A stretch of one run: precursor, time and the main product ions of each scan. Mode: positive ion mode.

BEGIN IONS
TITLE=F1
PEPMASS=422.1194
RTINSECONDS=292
422.1200 100
377.1132 2
376.1068 2
321.0941 3
320.0951 11
319.0926 35
304.0729 1
289.0469 3
276.0396 2
275.0270 2
263.1003 2
262.1049 2
261.1036 8
END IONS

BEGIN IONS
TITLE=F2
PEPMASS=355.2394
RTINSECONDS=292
353.2494 66
353.1145 64
338.2520 40
280.0733 37
250.1082 88
250.0850 37
247.1736 42
235.1597 87
227.1682 40
217.1315 48
195.1274 39
193.1188 57
185.0242 46
183.1690 42
163.1517 39
162.1304 40
159.1143 100
153.1696 42
142.9481 42
130.0484 40
121.1024 63
114.0534 84
END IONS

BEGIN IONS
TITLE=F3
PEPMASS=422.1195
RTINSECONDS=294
422.1203 100
420.1083 4
376.1175 8
321.0919 6
320.0956 18
319.0906 66
319.0497 3
303.0635 3
296.1327 3
285.2305 3
276.0424 4
261.1029 12
245.0761 3
165.0883 3
END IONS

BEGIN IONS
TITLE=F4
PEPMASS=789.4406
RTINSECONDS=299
789.4431 100
787.3327 2
786.9385 3
655.4015 2
633.2715 3
624.3456 2
481.3623 5
467.2032 2
444.1964 2
383.3293 2
383.2477 2
349.0684 3
331.0629 26
315.0523 2
313.0509 6
268.1643 3
239.1504 3
239.0495 3
181.0089 6
177.1148 2
143.8615 3
137.0219 2
END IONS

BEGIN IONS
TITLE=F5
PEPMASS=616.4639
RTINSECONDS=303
616.4658 100
599.4332 29
562.3131 26
477.9871 26
475.9924 34
413.9733 29
365.3223 33
351.9580 34
331.9496 45
321.1502 46
311.9432 38
290.9297 27
289.9409 33
287.9499 33
252.9245 31
250.9116 27
248.9138 34
246.9112 45
245.9369 32
228.9057 33
227.9224 32
131.0681 27
END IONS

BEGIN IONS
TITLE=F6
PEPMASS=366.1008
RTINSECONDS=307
366.1025 100
321.0928 10
320.0960 20
319.0927 83
289.0451 15
287.1200 4
280.0638 7
279.0699 17
278.0663 86
277.0461 4
276.0370 9
275.0298 4
263.1074 5
262.1088 12
261.1045 60
219.0617 4
218.0509 4
END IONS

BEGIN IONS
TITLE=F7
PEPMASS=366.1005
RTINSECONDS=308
366.1013 100
321.0929 10
320.0973 31
319.0923 83
290.0479 5
289.0427 8
287.1221 8
280.0616 5
279.0680 18
278.0655 88
277.0454 4
276.0364 6
275.0283 4
263.0994 5
262.1080 10
261.1047 65
END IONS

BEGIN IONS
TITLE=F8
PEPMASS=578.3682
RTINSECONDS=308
578.3713 9
576.2750 10
575.3637 7
575.3141 7
560.3574 9
517.3207 10
480.3608 7
460.2969 13
417.1836 7
392.0264 8
357.2807 7
357.1510 7
273.1975 7
223.0957 8
215.1451 8
204.0869 100
188.0639 7
187.0773 8
186.0736 37
168.0672 28
87.0443 8
83.0828 7
END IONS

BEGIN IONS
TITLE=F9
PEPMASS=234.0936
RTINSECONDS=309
234.0928 100
221.0860 5
219.0668 10
218.0603 24
210.9442 4
206.0583 17
204.9396 4
204.0430 3
203.0434 5
193.0544 16
192.0486 4
190.0328 14
164.0248 5
163.1140 4
162.0294 5
154.0650 6
152.0127 4
150.9336 4
148.0196 6
105.0332 5
103.0735 4
END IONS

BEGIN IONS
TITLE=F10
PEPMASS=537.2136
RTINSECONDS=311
537.2155 100
534.1566 8
488.2710 7
476.2049 8
444.8170 7
415.2092 6
411.1790 8
403.2789 7
360.2285 7
356.2737 9
295.2395 8
280.0229 6
274.1599 6
236.1024 6
229.1360 7
224.1104 7
196.0835 9
165.0868 9
124.0812 7
121.0980 8
121.0826 8
120.0902 7
END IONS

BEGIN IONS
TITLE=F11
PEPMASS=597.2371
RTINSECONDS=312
597.2406 100
595.2170 9
594.3458 7
579.2485 9
577.1268 10
536.2435 7
535.6302 11
535.2399 7
496.2046 7
488.1625 7
411.3198 11
391.2007 8
385.3420 9
353.2345 7
322.1418 11
299.1669 10
254.1762 8
189.0912 9
161.1301 8
144.0674 9
121.1035 8
117.0893 23
END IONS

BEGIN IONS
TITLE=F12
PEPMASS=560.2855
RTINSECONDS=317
560.2843 100
385.2573 15
384.2515 54
367.2430 3
366.2405 8
354.2409 3
342.2036 3
341.1992 6
325.2075 3
323.1886 4
190.1208 3
END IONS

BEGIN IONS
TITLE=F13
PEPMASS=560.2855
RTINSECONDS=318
560.2824 100
441.2206 4
440.2236 6
385.2574 14
384.2522 90
368.2636 4
367.2432 7
366.2414 14
354.2418 7
342.1996 6
341.2000 7
325.2051 5
324.1963 6
323.1826 6
254.1548 5
252.1375 4
190.1226 4
147.1123 5
END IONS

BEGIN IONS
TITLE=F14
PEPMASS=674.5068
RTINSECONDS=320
674.5075 100
657.4885 46
657.2701 14
654.2773 13
613.6052 10
478.3225 12
455.7527 11
416.1915 11
393.1858 15
381.2020 11
359.1334 17
358.1443 38
357.1475 30
343.1313 45
321.1365 20
233.1787 21
223.1403 12
190.1358 12
131.0663 17
117.0875 30
105.0722 16
99.0823 11
END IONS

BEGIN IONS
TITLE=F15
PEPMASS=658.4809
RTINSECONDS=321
658.4811 15
655.2825 13
654.2294 15
581.2535 13
551.3446 16
505.7222 11
357.1414 13
349.1757 11
344.1294 15
343.1239 27
291.2129 11
273.1075 11
243.1343 12
235.1741 15
233.1764 25
206.0918 11
203.1667 12
175.1317 100
165.0908 20
126.9691 13
119.0925 18
117.0907 70
END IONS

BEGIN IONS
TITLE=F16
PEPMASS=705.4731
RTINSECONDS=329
703.5759 11
475.0619 6
375.2873 12
373.2713 10
371.1640 13
363.2216 5
359.2974 7
358.2827 23
357.2772 100
357.1574 9
355.2637 12
340.2662 8
339.2616 12
322.2622 9
275.1974 5
243.2059 6
215.1787 5
193.1250 7
185.1349 13
184.0719 5
124.9982 8
119.0845 7
END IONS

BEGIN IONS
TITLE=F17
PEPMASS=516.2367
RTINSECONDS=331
516.2369 35
473.1875 10
423.1718 24
422.1772 45
398.2061 14
397.1960 25
396.1951 100
362.1657 12
354.1511 26
336.1456 16
292.1530 18
276.1153 12
264.0753 13
251.1077 21
250.1011 48
249.0963 14
238.0969 14
237.0955 17
231.0296 13
205.1641 10
175.0941 13
120.0376 11
END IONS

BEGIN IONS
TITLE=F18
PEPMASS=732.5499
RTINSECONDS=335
732.5536 100
701.3517 22
640.4129 19
624.0283 29
495.0826 22
437.2030 21
415.2594 23
394.9918 23
373.9827 26
369.1521 21
363.2326 24
357.2776 22
339.1846 20
317.1732 21
297.1794 27
175.1351 30
169.0993 23
161.1154 23
131.0703 26
101.0689 23
89.8951 36
89.0588 19
END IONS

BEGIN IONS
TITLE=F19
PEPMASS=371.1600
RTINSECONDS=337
371.1613 100
369.3446 10
369.3103 5
360.6672 5
354.2007 6
326.3019 5
323.2760 7
310.0882 4
281.2385 6
225.1617 7
224.1546 5
212.0744 5
193.0584 5
189.1158 8
180.1444 7
167.0690 7
164.1592 9
158.1099 8
133.0988 5
121.0975 5
121.0633 6
97.0733 5
END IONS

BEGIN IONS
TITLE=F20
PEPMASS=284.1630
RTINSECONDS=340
284.1630 100
279.0420 3
264.1098 4
257.2047 3
256.1689 9
244.1259 3
243.1316 4
242.1175 7
241.1434 5
241.1106 18
232.0951 3
225.0779 3
212.1030 3
201.0778 4
183.0689 4
163.1497 4
156.0239 3
155.9173 3
148.0731 3
135.0795 3
129.0717 3
108.0415 7
END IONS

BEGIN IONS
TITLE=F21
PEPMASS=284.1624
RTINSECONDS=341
284.1655 100
267.1526 8
256.1530 4
242.1010 4
241.1091 33
240.1138 5
227.0887 4
226.0848 4
225.0788 6
224.0926 7
223.1015 5
216.9145 4
214.1232 4
206.0603 5
199.1001 4
197.0759 5
185.7897 4
159.1113 4
148.1151 5
136.0729 5
118.0738 5
83.0846 7
END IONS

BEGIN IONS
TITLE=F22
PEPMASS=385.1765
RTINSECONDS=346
385.1784 100
383.3357 20
367.2320 5
361.0213 8
360.2268 9
351.2711 5
342.2235 6
341.1299 7
329.2782 5
301.1399 5
295.2297 5
254.8688 7
252.2469 9
193.1587 7
169.1345 6
165.0093 5
159.1179 6
111.0418 6
102.0555 9
91.0520 6
85.0280 7
83.0486 5
END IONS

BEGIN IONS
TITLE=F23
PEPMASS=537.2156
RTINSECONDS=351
537.2191 100
534.3744 9
534.3345 13
495.1767 21
494.1587 22
492.3231 9
480.2525 9
479.2778 9
417.2262 9
331.1432 8
325.2214 8
311.2191 11
306.1623 9
288.1706 8
252.1647 9
195.1365 9
175.0927 9
167.1214 8
150.0791 10
147.0444 10
133.0982 9
130.0811 8
END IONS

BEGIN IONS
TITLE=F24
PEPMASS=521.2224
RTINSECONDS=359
521.2208 100
519.3505 5
518.4301 5
463.2595 15
461.2788 5
449.1652 6
444.2672 6
443.2502 6
413.1737 5
412.1449 4
383.2466 8
382.2777 4
372.2047 4
285.1828 5
261.2224 5
227.1130 4
185.0767 7
184.0713 99
145.1012 7
135.1130 6
104.1094 5
89.0608 5
END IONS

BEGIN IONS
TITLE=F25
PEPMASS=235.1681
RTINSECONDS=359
235.1700 100
219.0531 5
212.1933 6
194.9371 4
180.1089 9
179.1046 21
105.0685 6
END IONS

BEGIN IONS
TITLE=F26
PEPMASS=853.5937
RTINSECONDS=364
853.5886 100
850.5391 7
850.4595 5
850.0251 5
849.4054 5
845.7626 4
811.3854 4
795.4206 6
789.4399 5
709.0380 5
689.3995 4
675.3690 5
612.3345 6
493.2104 4
453.7643 4
445.1056 4
409.3438 8
370.6800 4
353.2571 6
257.1142 4
137.1373 5
124.0705 4
END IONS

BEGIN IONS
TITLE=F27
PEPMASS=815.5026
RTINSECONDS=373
815.4924 100
813.5178 54
813.0122 57
812.0499 4
811.5380 9
804.9973 3
463.2484 2
451.2298 3
407.2026 3
397.2419 3
291.2321 5
248.2072 3
247.2044 3
221.1392 7
177.1110 13
175.0957 3
144.0761 4
133.0845 14
121.0650 5
117.0887 4
89.0584 16
85.0997 3
END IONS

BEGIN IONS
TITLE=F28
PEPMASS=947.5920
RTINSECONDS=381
947.5942 100
946.0560 2
945.6403 2
944.6640 3
943.6395 8
943.4908 2
893.4479 1
841.9452 1
535.5490 1
470.2056 1
451.3290 1
393.2720 2
292.2367 2
291.2280 2
271.1539 2
262.8002 1
221.1368 2
215.0820 2
213.1096 1
177.1124 1
122.0685 1
89.0533 4
END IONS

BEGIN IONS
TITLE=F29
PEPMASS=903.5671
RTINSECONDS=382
903.5682 100
901.6415 2
901.5792 1
900.6216 4
899.6089 8
882.6448 1
818.4701 2
817.4613 2
683.3336 1
563.2300 1
540.2840 1
435.2172 1
413.7274 1
292.2338 2
214.1246 1
175.1333 1
163.1133 1
133.0813 2
122.0687 2
117.0888 2
95.0879 1
89.0576 1
END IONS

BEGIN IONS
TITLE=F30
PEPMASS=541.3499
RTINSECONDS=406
541.3470 100
539.3494 7
538.8616 12
530.8525 10
530.3575 10
367.2479 4
333.1801 3
309.1876 4
301.2159 4
265.1656 5
210.1227 3
189.1108 4
188.1004 3
177.1104 7
166.0910 5
155.0993 4
144.0728 4
133.0851 18
124.0824 5
117.0923 4
102.0672 5
89.0585 19
END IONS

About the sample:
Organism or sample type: Homo sapiens
Acquired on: maXis
Study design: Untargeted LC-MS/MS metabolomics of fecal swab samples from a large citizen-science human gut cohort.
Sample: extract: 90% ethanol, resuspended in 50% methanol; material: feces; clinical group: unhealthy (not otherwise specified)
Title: AmericanGut3K dataset
